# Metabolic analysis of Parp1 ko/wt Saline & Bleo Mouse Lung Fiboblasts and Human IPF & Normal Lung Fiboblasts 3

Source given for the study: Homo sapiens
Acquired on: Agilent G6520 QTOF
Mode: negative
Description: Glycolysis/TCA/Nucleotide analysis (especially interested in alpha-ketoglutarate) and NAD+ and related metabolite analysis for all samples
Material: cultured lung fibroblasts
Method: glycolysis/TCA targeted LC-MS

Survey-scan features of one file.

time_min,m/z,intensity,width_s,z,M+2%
1.93,193.064,1.4e3,6,-,-
1.93,206.997,1.1e3,31,-,-
1.93,800.550,1.0e3,7,-,-
1.93,169.037,9.7e2,6,-,-
1.93,505.052,7.9e2,9,-,-
1.95,852.602,3.4e3,21,-,-
1.95,802.576,2.8e3,27,-,-
1.95,1165.260,2.3e3,11,1,55
1.95,227.024,1.8e3,37,-,-
1.95,1163.258,1.8e3,14,1,-
1.95,812.546,1.5e3,29,-,-
1.95,672.469,1.5e3,8,-,-
1.97,850.595,2.8e3,23,-,-
1.97,424.071,8.3e2,12,-,-
1.97,393.262,7.9e2,5,-,-
1.98,896.629,2.8e3,16,-,-
1.98,854.605,2.2e3,22,1,-
1.98,736.513,1.7e3,7,-,-
1.98,890.589,1.6e3,27,1,-
2.00,742.528,2.7e3,26,1,-
2.00,839.563,2.7e3,27,-,-
2.00,832.601,1.9e3,22,1,-
2.00,829.602,1.1e3,7,-,-
2.00,878.612,1.1e3,9,-,-
2.02,744.553,2.8e3,24,1,-
2.02,717.536,2.3e3,25,-,-
2.02,830.600,1.7e3,16,-,-
2.02,851.598,1.5e3,21,-,-
2.02,803.589,1.4e3,18,-,-
2.02,269.242,1.1e3,5,-,-
2.02,880.612,1.1e3,16,-,-
2.02,898.623,1.0e3,10,-,-
2.03,674.491,3.2e3,25,-,-
2.03,772.536,3.0e3,20,-,-
2.03,659.526,2.9e3,27,1,-
2.03,736.525,2.6e3,17,-,-
2.03,805.596,2.6e3,6,-,-
2.03,849.623,2.4e3,18,-,-
2.03,623.520,1.9e3,16,-,-
2.03,604.478,1.9e3,36,-,-
2.03,590.534,1.9e3,5,-,-
2.03,582.508,1.8e3,11,-,-
2.03,853.607,1.8e3,21,-,-
2.03,897.636,1.4e3,13,-,-
2.03,617.477,1.4e3,6,-,-
2.03,798.558,1.1e3,14,-,-
2.03,836.567,1.0e3,12,-,-
2.05,650.575,3.2e3,27,-,-
2.05,827.612,3.2e3,17,-,-
2.05,602.501,2.6e3,23,-,-
2.05,714.546,2.6e3,21,-,-
2.05,724.639,2.3e3,24,1,-
2.05,645.461,2.2e3,4,-,-
2.05,589.495,1.9e3,18,-,-
2.05,689.537,1.8e3,12,-,-
2.05,1176.232,1.7e3,36,-,-
2.05,649.495,1.6e3,22,-,-
2.05,735.538,1.5e3,33,-,-
2.05,834.589,1.4e3,19,-,-
2.05,787.598,1.4e3,16,-,-
2.05,856.599,1.3e3,18,-,-
2.05,554.510,1.3e3,9,-,-
2.05,639.521,1.2e3,22,-,-
2.05,720.524,1.1e3,9,-,-
2.05,721.505,9.0e2,15,-,-
2.07,671.469,3.3e3,27,-,-
2.07,595.514,3.1e3,25,-,-
2.07,622.541,2.9e3,26,-,-
2.07,664.619,2.6e3,25,-,-
2.07,782.644,2.2e3,21,1,-
2.07,562.519,2.0e3,24,-,-
2.07,621.598,1.5e3,21,-,-
2.07,584.507,1.2e3,21,-,-
2.07,648.467,1.2e3,22,-,-
2.07,857.663,1.1e3,12,-,-
2.08,810.673,3.2e3,22,1,-
2.08,710.641,2.5e3,21,-,-
2.08,632.600,2.3e3,5,-,-
2.08,616.474,2.2e3,15,-,-
2.08,688.549,1.8e3,11,-,-
2.08,754.592,1.7e3,5,1,-
2.08,773.535,1.4e3,16,-,-
2.08,697.500,1.3e3,10,-,-
2.08,756.558,1.2e3,23,-,-
2.08,558.466,1.2e3,6,-,-
2.08,674.635,1.1e3,4,-,-
2.08,786.581,1.1e3,11,-,-
2.08,663.514,9.3e2,12,-,-
2.08,604.333,8.1e2,6,-,-
2.10,881.023,2.4e3,71,-,-
2.10,642.575,2.3e3,25,-,-
2.10,724.529,2.2e3,22,-,-
2.10,612.542,2.2e3,26,-,-
2.10,693.616,2.1e3,8,-,-
2.10,635.461,1.7e3,16,1,-
2.10,643.557,1.5e3,7,-,-
2.10,614.533,1.3e3,24,-,-
2.10,418.320,1.2e3,24,-,-
2.10,593.569,1.2e3,20,-,-
2.10,835.594,8.7e2,6,-,-
2.12,728.556,3.4e3,25,-,-
2.12,309.222,3.3e3,23,-,-
2.12,174.017,3.0e3,27,-,-
2.12,674.497,2.7e3,7,-,-
2.12,280.238,2.2e3,20,-,-
2.12,672.478,1.6e3,19,-,-
2.12,621.450,1.1e3,9,-,-
2.13,647.461,2.5e3,21,-,-
2.13,687.568,2.3e3,15,-,-
2.13,535.490,2.0e3,23,-,-
2.13,331.262,2.0e3,26,-,-
2.13,697.493,1.4e3,26,-,-
2.13,541.366,1.3e3,26,-,-
2.13,756.574,1.1e3,14,-,-
2.13,257.237,1.0e3,14,-,-
2.13,171.102,9.9e2,8,-,-
2.13,154.945,9.2e2,8,-,-
2.17,261.058,1.2e3,12,-,-
2.20,336.326,3.3e3,20,-,-
2.20,299.180,1.5e3,19,-,-
2.20,616.556,1.2e3,16,-,-
2.20,358.294,1.2e3,27,-,-
2.22,429.371,3.4e3,23,1,-
2.22,592.564,2.6e3,23,-,-
2.22,327.232,2.5e3,23,-,-
2.22,754.587,1.3e3,10,-,-
2.22,643.572,1.3e3,5,-,-
2.22,614.526,1.2e3,19,-,-
2.22,229.083,1.1e3,8,-,-
2.22,383.221,9.2e2,12,-,-
2.23,193.069,3.1e3,29,-,-
2.23,462.292,2.4e3,25,-,-
2.23,329.246,2.0e3,24,-,-
2.23,539.520,1.7e3,24,-,-
2.23,179.056,1.5e3,24,-,-
2.23,665.608,1.4e3,12,-,-
2.23,375.045,1.2e3,20,-,-
2.23,298.273,1.2e3,16,-,-
2.23,688.556,1.2e3,11,-,-
2.23,633.603,1.1e3,20,-,-
2.23,695.628,1.0e3,10,-,-
2.23,255.377,8.2e2,10,-,-
2.25,305.246,3.3e3,26,-,-
2.25,387.274,2.5e3,28,-,-
2.25,552.509,2.3e3,24,-,-
2.25,760.584,2.2e3,8,-,-
2.25,582.513,1.9e3,19,-,-
2.25,565.538,1.9e3,24,-,-
2.25,590.546,1.8e3,8,-,-
2.25,433.074,1.6e3,17,-,-
2.25,689.543,1.6e3,16,-,-
2.25,826.671,1.5e3,8,-,-
2.25,254.221,1.3e3,23,-,-
2.25,373.295,1.3e3,22,-,-
2.25,634.611,9.9e2,8,-,-
2.25,773.541,9.3e2,12,-,-
2.27,349.053,1.6e3,22,-,-
2.27,163.063,1.2e3,11,-,-
2.27,409.236,1.1e3,18,-,-
2.27,386.325,1.0e3,14,-,-
2.27,445.081,1.0e3,8,-,-
2.27,448.064,9.7e2,17,-,-
2.27,337.325,8.6e2,10,-,-
2.28,465.319,3.2e3,25,1,-
2.28,359.060,3.2e3,28,1,33
2.28,185.112,1.8e3,24,-,-
2.28,662.607,1.2e3,9,-,-
2.28,415.088,1.2e3,10,-,-
2.28,579.346,1.2e3,18,-,-
2.28,283.202,1.1e3,5,-,-
2.28,672.611,1.1e3,18,-,-
2.28,118.966,1.0e3,13,-,-
2.30,241.211,2.5e3,40,-,-
2.30,357.012,1.9e3,17,-,-
2.30,724.520,1.7e3,9,-,-
2.30,211.097,1.5e3,19,-,-
2.30,440.305,1.3e3,25,-,-
2.30,695.311,1.2e3,29,-,-
2.30,341.073,1.2e3,17,-,-
2.30,666.608,1.2e3,9,-,-
2.30,285.042,1.0e3,19,-,-
2.30,721.647,8.6e2,10,-,-
2.32,694.630,2.4e3,21,-,-
2.32,405.227,2.2e3,23,-,-
2.32,602.342,1.9e3,26,-,-
2.32,431.038,1.3e3,9,-,-
2.32,495.095,1.3e3,20,-,-
2.32,221.152,1.1e3,16,-,-
2.32,305.016,1.0e3,12,-,-
2.33,693.621,2.2e3,20,-,-
2.33,267.112,2.0e3,26,-,-
2.33,734.654,1.5e3,14,-,-
2.33,205.158,1.3e3,8,-,-
2.33,690.578,1.2e3,6,-,-
2.33,163.061,1.1e3,10,-,-
2.35,147.031,9.9e2,8,-,-
2.35,169.037,9.6e2,11,-,-
2.35,672.576,8.6e2,11,-,-
2.37,151.048,2.0e3,6,-,-
2.37,585.348,9.5e2,7,-,-
2.38,229.084,1.6e3,4,-,-
2.38,242.174,1.3e3,21,-,-
2.38,122.033,1.1e3,11,-,-
2.38,113.021,9.0e2,14,-,-
2.38,560.326,8.3e2,6,-,-
2.40,174.993,8.1e2,6,-,-
2.40,92.927,8.0e2,16,-,-
2.42,129.091,1.2e3,23,-,-
2.42,577.342,1.1e3,7,-,-
2.42,620.485,8.6e2,7,-,-
2.43,668.576,2.8e3,31,1,-
2.43,365.244,2.4e3,13,-,-
2.43,590.492,2.0e3,7,-,-
2.43,670.585,2.0e3,30,-,-
2.43,605.473,1.8e3,34,-,-
2.43,1091.242,1.1e3,10,-,-
2.43,824.570,1.1e3,4,-,-
2.43,802.545,1.1e3,6,-,-
2.43,183.004,1.0e3,29,-,-
2.43,671.578,1.0e3,11,-,-
2.45,423.133,2.2e3,16,-,-
2.45,449.173,1.6e3,11,-,-
2.45,709.940,1.2e3,34,-,-
2.45,441.271,1.1e3,5,-,-
2.45,558.467,1.1e3,9,-,-
2.45,942.004,1.0e3,22,-,-
2.45,632.502,9.9e2,5,-,-
2.45,885.981,9.3e2,12,-,-
2.45,882.996,8.6e2,27,-,-
2.45,755.531,8.2e2,9,-,-
2.47,415.249,2.0e3,5,-,-
2.47,393.264,1.7e3,29,-,-
2.47,261.059,1.6e3,8,-,-
2.47,176.989,1.5e3,26,-,-
2.47,707.535,1.1e3,4,-,-
2.47,231.045,1.1e3,6,-,-
2.47,367.240,8.8e2,7,-,-
2.47,248.079,7.7e2,5,-,-
2.48,116.928,2.4e3,9,-,-
2.48,501.088,2.3e3,9,1,-
2.48,768.770,7.8e2,5,-,-
2.50,653.491,1.8e3,4,-,-
2.50,481.965,1.3e3,11,-,-
2.51,150.933,2.8e3,28,-,-
2.51,796.021,2.7e3,18,-,-
2.51,693.971,2.6e3,19,-,-
2.51,261.061,2.5e3,15,-,-
2.51,357.930,1.8e3,18,-,-
2.51,593.976,1.6e3,20,-,-
2.51,999.018,1.6e3,19,-,-
2.51,897.017,1.6e3,33,-,-
2.51,968.996,1.5e3,20,-,-
2.51,840.005,1.3e3,16,-,-
2.51,984.996,1.1e3,13,-,-
2.51,388.831,1.0e3,7,-,-
2.51,265.148,9.1e2,29,-,-
2.53,1007.999,2.1e3,42,-,-
2.53,152.930,2.0e3,19,-,-
2.53,884.005,1.9e3,18,-,-
2.53,603.959,1.8e3,20,-,-
2.53,469.946,1.3e3,19,-,-
2.53,828.990,1.3e3,36,-,-
2.53,242.172,9.4e2,6,-,-
2.53,424.792,8.7e2,6,-,-
2.53,960.959,8.6e2,9,-,-
2.53,390.826,8.1e2,8,-,-
2.53,1005.011,7.5e2,32,-,-
2.55,797.559,3.1e3,26,-,-
2.55,295.074,2.0e3,5,-,-
2.55,332.059,1.3e3,14,-,-
2.55,129.021,1.2e3,6,-,-
2.55,867.000,7.6e2,15,-,-
2.56,174.016,3.4e3,5,-,-
2.56,557.325,2.1e3,6,-,-
2.56,253.090,2.0e3,7,-,-
2.56,93.033,1.4e3,6,-,-
2.56,332.055,1.3e3,14,-,-
2.56,264.160,1.1e3,4,-,-
2.56,644.598,1.0e3,19,-,-
2.56,1036.064,9.6e2,35,-,-
2.58,584.364,3.3e3,8,1,-
2.58,552.328,3.1e3,7,-,-
2.58,864.575,3.0e3,9,1,-
2.58,810.518,2.9e3,5,1,-
2.58,151.044,2.8e3,6,-,-
2.58,409.234,2.0e3,6,-,-
2.58,1046.005,1.9e3,45,-,-
2.58,579.347,1.5e3,5,-,-
2.58,508.342,1.4e3,4,-,-
2.58,335.128,1.3e3,12,-,-
2.58,526.315,1.2e3,8,-,-
2.58,227.070,1.1e3,11,-,-
2.58,626.343,1.1e3,7,-,-
2.58,836.524,1.1e3,9,-,-
2.58,647.451,8.5e2,7,-,-
2.58,692.622,8.5e2,13,-,-
2.58,1078.123,8.2e2,22,-,-
2.60,812.527,2.9e3,10,-,-
2.60,828.583,1.9e3,10,1,-
2.60,610.540,1.8e3,17,1,-
2.60,838.551,1.7e3,6,-,-
2.60,978.978,1.5e3,46,-,-
2.60,824.577,1.4e3,17,1,-
2.60,849.635,1.2e3,17,-,-
2.60,867.597,1.2e3,8,-,-
2.60,687.545,1.1e3,5,-,-
2.61,872.689,2.0e3,34,-,-
2.61,848.621,1.8e3,7,-,-
2.61,540.349,9.1e2,7,-,-
2.61,269.240,8.8e2,5,-,-
2.61,758.979,8.2e2,11,-,-
2.61,305.013,7.8e2,8,-,-
2.63,869.656,2.6e3,10,-,-
2.63,759.546,2.3e3,10,-,-
2.63,1176.233,2.2e3,21,1,-
2.63,733.502,2.1e3,10,-,-
2.63,135.044,1.8e3,13,-,-
2.63,365.138,1.7e3,12,-,-
2.63,783.563,9.6e2,5,-,-
2.65,847.635,2.3e3,21,1,-
2.65,356.101,2.0e3,13,-,-
2.65,823.595,1.3e3,16,-,-
2.65,436.281,1.1e3,13,-,-
2.65,711.489,8.7e2,4,-,-
2.66,708.496,2.8e3,14,-,-
2.66,329.246,1.9e3,13,-,-
2.66,296.080,1.4e3,11,-,-
2.66,731.550,1.3e3,23,-,-
2.66,709.641,8.0e2,8,-,-
2.68,694.480,2.9e3,14,-,-
2.68,719.510,2.0e3,8,-,-
2.68,784.530,1.3e3,14,-,-
2.68,331.261,1.1e3,16,-,-
2.70,646.612,2.7e3,23,1,-
2.70,756.565,1.5e3,8,-,-
2.70,304.233,1.2e3,16,-,-
2.70,600.509,1.0e3,15,-,-
2.70,316.073,8.2e2,5,-,-
2.71,395.149,2.1e3,13,-,-
2.71,1062.017,1.2e3,89,-,-
2.71,705.597,8.7e2,6,-,-
2.71,415.299,7.6e2,17,-,-
2.73,782.556,2.6e3,21,1,-
2.73,696.496,1.8e3,15,-,-
2.73,695.484,1.4e3,13,-,-
2.73,298.048,1.2e3,17,-,-
2.75,810.554,2.2e3,9,1,-
2.75,708.643,1.9e3,28,-,-
2.75,686.588,1.2e3,13,-,-
2.75,944.201,8.5e2,16,-,-
2.75,1012.632,7.8e2,9,-,-
2.75,305.020,7.8e2,8,-,-
2.76,675.512,2.1e3,18,-,-
2.76,150.934,1.2e3,36,-,-
2.76,293.179,8.0e2,8,-,-
2.78,241.061,2.5e3,8,-,-
2.78,871.179,9.2e2,19,1,-
2.78,648.127,9.1e2,14,2,-
2.80,721.145,3.1e3,15,1,-
2.80,311.167,1.5e3,39,-,-
2.80,151.052,1.5e3,13,-,-
2.80,662.476,8.1e2,17,-,-
2.81,797.165,1.1e3,18,-,-
2.81,942.202,1.1e3,19,-,-
2.81,271.097,1.1e3,15,-,-
2.81,445.190,7.7e2,13,-,-
2.83,795.164,2.7e3,16,-,-
2.83,325.085,1.6e3,12,-,-
2.83,999.010,9.7e2,19,-,-
2.83,578.334,9.0e2,14,-,-
2.83,686.596,8.0e2,20,-,-
2.85,183.066,1.4e3,14,-,-
2.86,873.698,2.0e3,32,1,-
2.86,808.585,1.1e3,5,-,-
2.88,112.022,1.3e3,21,-,-
2.88,676.512,8.8e2,14,-,-
2.90,242.216,8.1e2,17,-,-
2.91,425.160,1.5e3,18,-,-
2.93,174.992,9.4e2,17,-,-
2.93,152.933,8.9e2,39,-,-
2.95,755.566,2.3e3,36,-,-
2.95,249.033,8.4e2,15,-,-
2.95,709.946,7.6e2,10,-,-
2.98,269.246,8.5e2,22,-,-
2.98,849.604,8.3e2,6,-,-
2.98,231.045,7.8e2,29,-,-
3.00,759.538,1.5e3,13,-,-
3.00,112.048,7.7e2,16,-,-
3.01,731.531,1.7e3,9,-,-
3.01,707.497,1.6e3,6,-,-
3.01,828.992,7.8e2,10,-,-
3.03,848.599,1.2e3,11,-,-
3.03,808.556,1.0e3,10,-,-
3.03,320.122,1.0e3,16,-,-
3.03,355.094,8.9e2,15,-,-
3.03,758.552,8.6e2,8,-,-
3.03,783.564,8.4e2,7,-,-
3.03,1006.976,8.1e2,128,-,-
3.03,194.074,7.8e2,15,-,-
3.05,697.482,2.7e3,14,-,-
